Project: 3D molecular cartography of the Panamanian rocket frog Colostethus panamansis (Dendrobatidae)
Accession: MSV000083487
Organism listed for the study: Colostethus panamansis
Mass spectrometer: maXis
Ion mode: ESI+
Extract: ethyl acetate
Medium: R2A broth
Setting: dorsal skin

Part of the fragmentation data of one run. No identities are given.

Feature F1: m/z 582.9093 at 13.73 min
[102.0686,5]
[133.0885,17]
[173.1536,7]
[177.1086,9]
[210.1146,5]
[231.1940,5]
[371.2392,5]
[377.2176,7]
[427.3041,5]
[582.9025,100]

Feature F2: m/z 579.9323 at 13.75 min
[115.1127,30]
[117.0908,44]
[173.1539,100]
[231.1942,41]
[232.2000,13]
[233.1746,12]
[234.1780,17]
[237.1139,14]
[337.1057,14]
[429.2845,22]

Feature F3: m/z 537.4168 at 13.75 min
[133.0784,3]
[161.1295,5]
[233.0758,3]
[255.1551,12]
[256.1664,3]
[282.2760,4]
[337.1075,3]
[477.3639,3]
[535.4135,6]
[537.4138,100]

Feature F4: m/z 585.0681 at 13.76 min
[133.0862,6]
[177.1106,7]
[210.1192,5]
[221.1394,4]
[377.2110,3]
[421.2364,4]
[582.4030,100]
[582.9059,55]
[583.2774,5]
[583.4028,32]

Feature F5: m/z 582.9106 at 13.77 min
[115.1120,3]
[117.0910,3]
[133.0863,11]
[173.1539,7]
[177.1142,8]
[231.1946,5]
[283.1721,3]
[337.1054,4]
[369.2601,4]
[582.9037,100]

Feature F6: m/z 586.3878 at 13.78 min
[133.0870,27]
[177.1113,23]
[333.1897,25]
[337.1080,17]
[377.2136,17]
[421.2450,13]
[582.9045,100]
[583.4056,69]
[583.9078,32]
[584.4042,16]

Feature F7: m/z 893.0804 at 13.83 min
[133.0860,100]
[166.0909,43]
[211.1207,46]
[311.2819,37]
[333.1873,29]
[728.3136,36]
[835.5135,29]
[889.6649,54]
[890.1149,50]
[890.5773,50]

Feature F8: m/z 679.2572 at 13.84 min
[197.0803,7]
[311.2911,7]
[337.1047,36]
[361.2345,6]
[365.1350,100]
[366.1363,33]
[495.2742,9]
[603.0250,7]
[618.4062,6]
[677.4344,19]

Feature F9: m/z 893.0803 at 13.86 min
[149.0609,9]
[177.1097,12]
[180.1353,7]
[221.1384,10]
[889.6470,8]
[890.0875,22]
[890.6099,11]
[891.0959,11]
[891.5751,26]
[893.0741,100]

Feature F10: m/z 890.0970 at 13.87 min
[117.0932,60]
[131.0319,68]
[134.0879,54]
[144.0789,75]
[177.1125,61]
[188.0996,57]
[886.6956,51]
[887.5948,93]
[887.6826,57]
[890.0869,100]

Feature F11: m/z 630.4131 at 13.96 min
[133.0900,19]
[177.1134,12]
[188.1010,12]
[210.1157,10]
[221.1403,11]
[311.2926,10]
[337.0992,12]
[628.1060,25]
[628.4414,100]
[628.7605,11]

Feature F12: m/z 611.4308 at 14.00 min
[117.0905,5]
[124.0811,5]
[133.0901,9]
[138.1023,5]
[177.1136,9]
[193.0807,7]
[251.1258,8]
[295.1477,5]
[429.2849,6]
[611.4224,100]

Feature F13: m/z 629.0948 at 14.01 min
[166.0919,53]
[177.1129,100]
[232.1291,44]
[299.0693,40]
[311.2931,68]
[337.0996,69]
[365.1342,38]
[421.2450,42]
[627.3162,40]
[627.4775,53]

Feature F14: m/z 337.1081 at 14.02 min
[109.0312,8]
[180.9878,8]
[196.1503,7]
[255.0724,9]
[255.1466,7]
[267.1640,10]
[291.1822,9]
[294.1691,9]
[335.3325,10]
[337.1037,100]

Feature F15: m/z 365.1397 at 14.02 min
[105.0329,10]
[135.1121,5]
[226.9532,7]
[243.0962,24]
[251.0284,9]
[299.1284,6]
[319.1436,5]
[363.1769,11]
[363.2477,7]
[365.1362,100]

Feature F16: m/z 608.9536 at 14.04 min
[115.1147,36]
[124.0878,33]
[133.0874,30]
[173.1543,100]
[185.1327,35]
[218.9143,37]
[226.9483,67]
[231.1959,60]
[445.3206,41]
[606.3933,54]

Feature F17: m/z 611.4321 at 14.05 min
[117.0922,39]
[158.9624,34]
[173.1488,57]
[216.9191,100]
[221.1462,33]
[226.9493,51]
[231.1968,39]
[243.1782,37]
[307.1258,35]
[371.2385,32]

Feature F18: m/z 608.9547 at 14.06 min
[115.1106,66]
[117.0916,43]
[173.1507,100]
[216.9245,45]
[218.9233,43]
[221.1352,37]
[226.9490,82]
[231.2001,47]
[337.0995,47]
[607.4453,42]

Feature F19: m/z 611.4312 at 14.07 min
[132.9877,1]
[173.1548,4]
[216.9220,2]
[226.9518,1]
[251.0285,1]
[337.1035,1]
[371.2426,1]
[429.2772,1]
[588.3746,1]
[611.4240,100]

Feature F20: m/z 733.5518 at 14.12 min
[216.9221,1]
[226.9494,1]
[731.5125,1]
[733.5434,100]

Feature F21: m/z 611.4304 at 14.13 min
[173.1548,2]
[216.9252,1]
[226.9521,1]
[231.1951,1]
[342.8680,1]
[588.0302,1]
[588.3679,1]
[609.4212,1]
[611.4233,100]

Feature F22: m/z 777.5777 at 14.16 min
[226.9491,1]
[775.5641,1]
[777.5699,100]

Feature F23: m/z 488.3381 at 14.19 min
[158.9640,3]
[160.9692,1]
[216.9218,2]
[217.0825,1]
[226.9555,4]
[352.8984,1]
[393.2094,1]
[437.2477,1]
[481.2625,1]
[488.3332,100]

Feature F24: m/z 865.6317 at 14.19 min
[158.9651,2]
[226.9532,5]
[362.9249,1]
[420.8851,1]
[430.9166,1]
[556.8675,1]
[760.4902,1]
[827.5352,1]
[865.6227,100]

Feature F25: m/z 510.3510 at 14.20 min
[122.0634,1]
[133.0832,1]
[237.0818,1]
[283.1686,1]
[289.1653,1]
[307.1535,1]
[317.2088,1]
[485.3159,1]
[510.3452,100]

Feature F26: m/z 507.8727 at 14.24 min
[133.0853,49]
[134.0904,26]
[144.0774,27]
[177.1100,100]
[221.1382,23]
[377.2089,51]
[421.2387,23]
[422.2404,27]
[463.2490,23]
[481.2545,35]

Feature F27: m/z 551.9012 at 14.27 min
[133.0858,100]
[166.0918,18]
[177.1096,50]
[188.1044,28]
[283.1777,26]
[333.1906,13]
[377.2168,25]
[391.2030,15]
[421.2375,13]
[525.2879,16]

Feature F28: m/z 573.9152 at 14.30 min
[133.0861,100]
[144.0786,34]
[177.1126,67]
[188.1042,54]
[221.1410,52]
[254.1422,36]
[333.1934,44]
[377.2119,42]
[421.2417,41]
[569.3046,43]

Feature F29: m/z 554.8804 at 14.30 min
[133.0869,7]
[166.0933,4]
[177.1127,8]
[221.1384,4]
[333.1894,6]
[377.2190,4]
[421.2401,4]
[466.2731,4]
[525.2835,3]
[554.8741,100]

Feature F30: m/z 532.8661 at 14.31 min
[133.0868,5]
[177.1120,4]
[210.1143,4]
[283.1767,5]
[337.1046,5]
[377.2280,7]
[525.2831,6]
[526.3013,6]
[530.8622,4]
[532.8597,100]
